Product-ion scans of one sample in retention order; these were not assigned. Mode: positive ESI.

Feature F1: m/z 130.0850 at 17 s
84.078:33 84.958:4 89.934:6 102.947:6 111.036:6 130.084:100

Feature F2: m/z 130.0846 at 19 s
84.070:83 84.084:77 98.090:31 117.945:49 130.085:100

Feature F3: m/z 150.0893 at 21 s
89.058:7 91.054:8 105.021:7 128.023:11 130.955:11 132.073:4 134.057:8 135.071:7 150.090:100

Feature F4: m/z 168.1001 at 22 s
84.959:21 102.968:7 105.035:10 109.058:13 120.965:8 125.078:12 125.978:8 126.051:11 135.071:6 142.958:9 143.995:8 150.089:100

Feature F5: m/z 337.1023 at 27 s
149.057:9 163.074:12 185.042:9 186.978:9 252.875:9 253.947:10 253.995:9 299.160:9 309.009:10 310.930:14 318.932:10 323.012:11 335.063:9 337.101:100

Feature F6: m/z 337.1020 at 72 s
105.031:11 116.067:8 158.011:9 182.929:10 223.998:9 277.909:9 287.144:11 288.018:10 288.989:10 294.927:8 301.805:7 302.916:7 315.990:10 337.098:100

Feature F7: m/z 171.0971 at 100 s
97.010:9 108.959:11 121.006:10 130.964:5 171.096:100

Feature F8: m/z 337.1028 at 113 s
74.974:9 97.044:7 177.051:8 183.078:7 208.882:6 243.946:7 279.909:7 295.029:6 309.013:9 323.022:7 333.043:10 334.990:6 335.072:7 337.105:100

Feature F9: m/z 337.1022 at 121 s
118.962:10 128.981:8 177.052:6 191.008:7 208.950:8 222.032:8 225.049:6 254.908:14 280.986:10 282.741:10 291.029:9 303.876:8 315.050:7 337.104:100

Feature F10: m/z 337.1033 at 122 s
135.010:11 160.071:11 192.973:9 206.071:12 208.949:11 209.012:9 217.048:11 220.951:11 275.031:10 319.036:9 319.903:9 322.954:11 331.400:18 337.105:100

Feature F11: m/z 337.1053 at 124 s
116.978:86 140.995:49 177.053:67 182.074:100 207.084:53 233.076:60 256.989:72 267.887:51 272.933:56 277.053:49 279.109:72 312.857:60 312.921:51 329.845:63

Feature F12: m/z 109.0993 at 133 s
81.068:4 87.002:17 96.024:6 98.018:6 109.099:100

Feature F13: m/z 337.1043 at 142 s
83.044:10 155.062:9 178.058:8 197.032:8 201.001:9 235.929:7 263.001:8 265.032:8 277.223:8 287.051:14 290.067:7 300.974:7 335.150:9 337.105:100

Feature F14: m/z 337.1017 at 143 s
105.033:24 176.016:9 181.017:17 200.056:13 201.042:12 214.004:9 225.959:19 252.914:14 258.859:10 299.912:15 317.154:14 318.934:11 328.069:10 337.102:100

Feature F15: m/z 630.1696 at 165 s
85.028:11 129.053:11 147.062:14 153.018:18 177.054:16 201.054:12 303.085:100 304.087:14 331.096:17 359.039:19 377.052:20 449.155:14 476.114:46 630.171:30

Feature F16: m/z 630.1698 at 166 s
85.024:36 153.013:28 177.052:22 303.082:100 325.067:21 359.046:28 377.054:18 465.140:27 476.122:47 477.114:20 483.113:19 485.129:19 503.082:17 630.171:52

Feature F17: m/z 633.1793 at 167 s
105.027:16 131.078:14 177.059:9 210.923:12 271.932:12 274.900:9 303.086:15 304.089:9 331.104:18 343.046:10 476.125:34 505.977:9 631.161:53 633.186:100

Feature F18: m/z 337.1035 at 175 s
85.036:17 120.080:12 149.052:10 149.093:11 177.057:17 216.946:10 219.041:10 226.961:19 250.923:10 261.033:10 284.176:12 310.898:10 329.191:10 337.103:100

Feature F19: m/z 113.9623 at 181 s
90.945:19 100.940:5 108.957:26 113.962:100

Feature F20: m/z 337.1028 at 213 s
177.013:12 209.011:10 236.070:10 266.095:14 278.047:10 286.055:9 290.907:12 291.363:10 294.026:10 303.088:11 313.990:9 319.186:10 320.957:17 337.105:100

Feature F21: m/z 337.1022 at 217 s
99.078:7 136.924:7 203.023:11 206.904:5 217.045:6 228.924:7 229.931:6 265.080:6 277.055:8 278.888:8 308.886:14 313.142:9 335.242:7 337.103:100

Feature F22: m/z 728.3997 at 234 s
159.091:14 167.110:16 189.131:14 224.091:29 311.168:19 339.177:18 340.185:14 357.865:14 474.213:17 587.322:18 615.332:14 631.341:14 701.368:15 728.405:100

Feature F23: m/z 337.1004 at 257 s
109.028:11 187.028:14 215.991:13 224.083:18 248.966:12 250.858:12 264.950:12 284.777:12 290.963:14 293.873:13 303.138:16 308.983:12 335.185:13 337.105:100

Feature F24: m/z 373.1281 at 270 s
129.101:4 276.950:5 315.082:9 321.946:6 327.045:6 327.118:5 343.082:19 344.090:13 347.933:5 348.863:4 354.859:4 357.106:6 371.247:5 373.127:100

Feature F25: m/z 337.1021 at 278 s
113.958:7 201.007:7 203.131:8 209.931:9 230.941:7 266.868:10 299.161:13 303.033:14 307.943:9 316.679:10 324.920:7 324.978:9 332.859:11 337.104:100

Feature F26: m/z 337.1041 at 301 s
85.092:11 238.879:8 261.927:8 263.035:10 270.895:6 287.004:8 296.100:7 296.947:7 297.985:8 302.907:7 304.899:8 321.015:7 329.162:7 337.104:100

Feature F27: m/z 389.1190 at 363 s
115.088:7 117.959:7 135.007:8 197.006:9 208.003:7 215.072:8 269.069:8 279.039:7 336.944:7 341.058:10 359.074:21 360.104:8 366.134:9 389.123:100

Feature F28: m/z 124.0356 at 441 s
108.892:14 124.034:100

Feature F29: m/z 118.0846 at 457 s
101.949:8 112.950:6 118.085:100

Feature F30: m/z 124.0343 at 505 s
79.047:20 105.934:20 113.961:16 124.037:100

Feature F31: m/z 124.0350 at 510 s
84.954:30 105.932:41 124.035:100

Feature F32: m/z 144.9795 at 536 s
84.944:5 85.039:9 121.965:100 131.958:24 144.982:51

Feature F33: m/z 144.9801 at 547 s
84.960:6 103.951:7 115.998:6 121.964:100 123.963:11 131.959:13 144.983:35

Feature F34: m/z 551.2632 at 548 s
362.153:3 377.212:3 391.190:3 419.219:3 435.218:5 449.241:3 463.213:5 483.097:3 523.269:4 531.489:3 532.005:3 533.249:4 549.252:5 551.265:100

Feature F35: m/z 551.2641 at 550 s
210.923:3 407.190:3 419.187:3 429.902:3 460.216:8 479.185:3 481.293:3 519.710:4 521.239:4 523.275:4 533.259:4 534.248:4 549.247:15 551.264:100

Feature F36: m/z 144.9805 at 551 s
84.958:9 85.037:15 104.044:9 116.985:6 118.943:7 121.964:100 122.967:5 123.962:7 125.945:7 131.957:26 135.969:8 144.980:79

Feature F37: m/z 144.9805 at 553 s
118.964:4 121.964:100 122.016:9 123.961:20 131.957:6 144.979:65

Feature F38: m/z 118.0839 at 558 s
94.940:20 95.941:9 116.513:9 118.084:100

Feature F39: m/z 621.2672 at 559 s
416.154:15 431.197:12 455.989:12 461.193:16 462.205:21 475.229:19 501.233:21 503.197:12 519.235:14 547.220:14 549.242:17 550.262:14 594.266:21 621.270:100

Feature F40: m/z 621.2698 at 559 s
431.180:12 433.197:32 434.203:14 447.212:19 448.215:14 461.193:16 473.193:14 476.250:12 494.293:15 519.209:13 521.245:13 547.239:21 549.250:16 621.264:100

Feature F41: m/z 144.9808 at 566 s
84.958:14 114.951:7 117.958:4 121.963:100 123.966:5 131.959:6 132.954:7 144.979:55

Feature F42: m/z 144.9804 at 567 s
84.959:6 104.046:10 121.964:100 126.966:5 131.960:25 133.962:9 144.979:50

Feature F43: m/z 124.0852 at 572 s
82.928:6 100.935:6 112.929:6 115.962:6 124.084:100

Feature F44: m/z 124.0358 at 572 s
79.059:100 124.036:94

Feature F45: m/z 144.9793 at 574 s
116.001:7 121.965:100 122.108:4 123.962:4 131.959:24 144.982:60

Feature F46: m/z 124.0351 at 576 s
115.963:37 124.037:100

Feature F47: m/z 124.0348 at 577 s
82.932:33 83.927:29 105.947:53 107.060:31 115.964:33 124.038:100

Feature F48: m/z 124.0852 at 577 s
105.034:9 110.926:10 124.085:100

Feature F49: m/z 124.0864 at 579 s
79.051:6 124.085:100

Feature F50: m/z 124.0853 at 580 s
97.064:6 124.084:100

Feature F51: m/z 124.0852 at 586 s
83.058:13 99.953:5 101.021:9 105.948:7 115.957:7 116.969:9 124.086:100

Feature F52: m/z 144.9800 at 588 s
84.957:5 97.992:3 103.955:3 121.937:4 121.964:100 122.968:3 123.961:4 131.960:20 144.978:24

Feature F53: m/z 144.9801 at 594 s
85.039:5 121.898:5 121.964:100 122.962:4 123.939:3 123.959:9 130.921:6 131.962:16 133.959:5 144.981:51

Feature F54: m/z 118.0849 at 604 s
94.940:14 102.946:5 118.084:100

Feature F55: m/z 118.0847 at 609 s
96.342:5 102.948:5 118.084:100

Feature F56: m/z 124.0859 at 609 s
100.939:12 124.085:100

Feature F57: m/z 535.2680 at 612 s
404.212:3 406.213:3 419.232:3 433.204:5 433.229:5 434.237:3 435.258:10 447.217:10 447.253:3 461.234:3 506.225:5 507.269:4 508.283:4 535.270:100

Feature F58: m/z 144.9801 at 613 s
114.955:2 118.899:3 121.964:100 122.955:4 123.962:12 131.959:11 144.980:41

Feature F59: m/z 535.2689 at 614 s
177.975:2 389.161:2 404.204:2 419.207:3 433.199:4 434.248:3 435.249:4 447.216:6 448.223:3 481.967:2 507.278:6 508.282:3 509.278:2 535.270:100

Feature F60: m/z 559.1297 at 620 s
214.034:4 223.061:4 226.050:4 239.152:5 266.044:4 355.068:5 357.079:4 371.094:5 373.101:7 458.948:4 459.349:4 501.122:4 557.175:4 559.131:100

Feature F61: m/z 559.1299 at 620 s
130.096:3 224.066:4 225.079:3 248.989:3 280.887:3 373.105:5 374.104:3 469.936:3 494.954:3 515.783:4 522.149:3 539.170:3 556.277:3 559.125:100

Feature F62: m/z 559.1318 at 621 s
374.096:3 377.880:3 446.929:2 460.043:2 472.186:2 477.960:2 486.353:2 512.107:2 523.277:2 523.614:3 533.386:2 546.677:4 556.199:3 559.128:100

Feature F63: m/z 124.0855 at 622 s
82.925:4 84.955:8 115.964:6 124.085:100

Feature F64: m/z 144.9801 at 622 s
84.951:5 121.964:100 123.961:10 131.960:31 144.981:81

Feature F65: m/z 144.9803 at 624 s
103.958:2 104.123:2 121.963:100 122.970:2 131.961:20 144.979:55

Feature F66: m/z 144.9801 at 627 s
85.038:4 103.948:3 121.965:100 123.962:8 131.961:27 144.980:57

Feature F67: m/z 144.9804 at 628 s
97.996:5 115.962:3 121.964:100 122.893:3 123.963:6 131.958:39 144.979:76

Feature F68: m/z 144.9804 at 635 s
121.963:100 122.965:5 123.970:5 131.959:30 132.085:2 133.962:5 144.979:58

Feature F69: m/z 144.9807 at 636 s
121.964:100 123.967:3 131.959:19 144.979:55

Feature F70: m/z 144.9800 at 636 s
85.044:3 121.964:100 123.959:7 131.958:22 144.981:41

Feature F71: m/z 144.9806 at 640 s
121.964:100 122.961:3 123.962:8 131.960:29 139.004:2 144.980:51

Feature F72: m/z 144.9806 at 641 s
121.964:100 122.963:5 123.960:14 131.959:33 132.955:2 133.956:4 144.979:63

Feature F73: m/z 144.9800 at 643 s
102.954:3 121.941:4 121.963:100 122.019:2 123.963:7 128.956:3 131.960:30 132.952:3 133.958:4 144.980:29

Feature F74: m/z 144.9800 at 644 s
121.964:100 123.964:7 131.960:15 144.980:43

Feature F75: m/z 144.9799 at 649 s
104.043:3 121.964:100 123.963:5 131.960:18 144.980:26

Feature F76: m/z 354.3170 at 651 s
87.975:12 99.056:14 107.052:11 113.075:13 215.989:14 225.017:15 252.891:11 295.983:12 312.953:11 313.300:25 314.299:13 331.300:100 332.302:15 354.321:36

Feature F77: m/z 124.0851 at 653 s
107.059:4 115.962:7 124.085:100

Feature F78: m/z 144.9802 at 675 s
85.038:3 121.964:100 122.968:2 123.960:3 131.959:18 144.981:57

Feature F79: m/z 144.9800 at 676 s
121.965:100 122.964:5 123.961:11 131.961:16 144.980:22

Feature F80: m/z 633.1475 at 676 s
82.940:3 158.959:3 299.058:6 300.075:4 357.069:3 371.111:7 373.099:9 374.080:4 446.119:4 447.116:5 546.225:5 570.542:3 631.299:4 633.147:100

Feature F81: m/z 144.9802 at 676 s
121.963:100 122.966:2 123.959:3 131.961:15 144.981:48

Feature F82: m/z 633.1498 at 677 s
167.058:2 225.073:3 267.024:3 268.980:2 305.027:3 360.021:2 371.117:3 373.098:5 431.082:2 441.850:3 445.130:2 447.105:2 617.963:2 633.149:100

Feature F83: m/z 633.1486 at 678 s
223.064:4 241.069:2 297.079:3 299.055:2 357.064:3 371.097:4 372.101:2 373.097:6 445.131:5 449.124:2 473.835:2 503.374:2 617.961:2 633.148:100

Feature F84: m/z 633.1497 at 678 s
170.827:3 225.047:5 266.996:4 299.067:5 347.153:6 371.113:4 373.095:4 429.306:5 447.114:5 448.111:5 516.265:5 518.987:4 571.167:6 633.147:100

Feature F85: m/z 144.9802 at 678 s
85.038:3 97.989:2 108.949:2 121.964:100 123.963:5 131.960:17 133.957:3 144.981:48

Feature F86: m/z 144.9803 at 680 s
121.963:100 122.146:2 123.964:3 131.960:35 133.958:4 144.980:29

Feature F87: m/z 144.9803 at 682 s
103.954:2 104.043:3 121.964:100 123.971:3 131.961:26 132.958:3 133.950:4 144.980:42

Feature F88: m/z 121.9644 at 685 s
109.490:6 109.791:5 121.965:100

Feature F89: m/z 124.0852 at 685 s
115.962:3 124.086:100

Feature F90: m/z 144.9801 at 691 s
121.964:100 123.965:6 131.960:17 144.980:41

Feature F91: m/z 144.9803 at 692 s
121.965:100 123.963:11 131.958:12 144.981:30

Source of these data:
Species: Citrus sinensis
MS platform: maXis 4G
Preparation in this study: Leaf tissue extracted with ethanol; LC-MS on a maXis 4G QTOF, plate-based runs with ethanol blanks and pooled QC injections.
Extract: ethanol
Strain: Valencia orange
Material: leaf
Dataset: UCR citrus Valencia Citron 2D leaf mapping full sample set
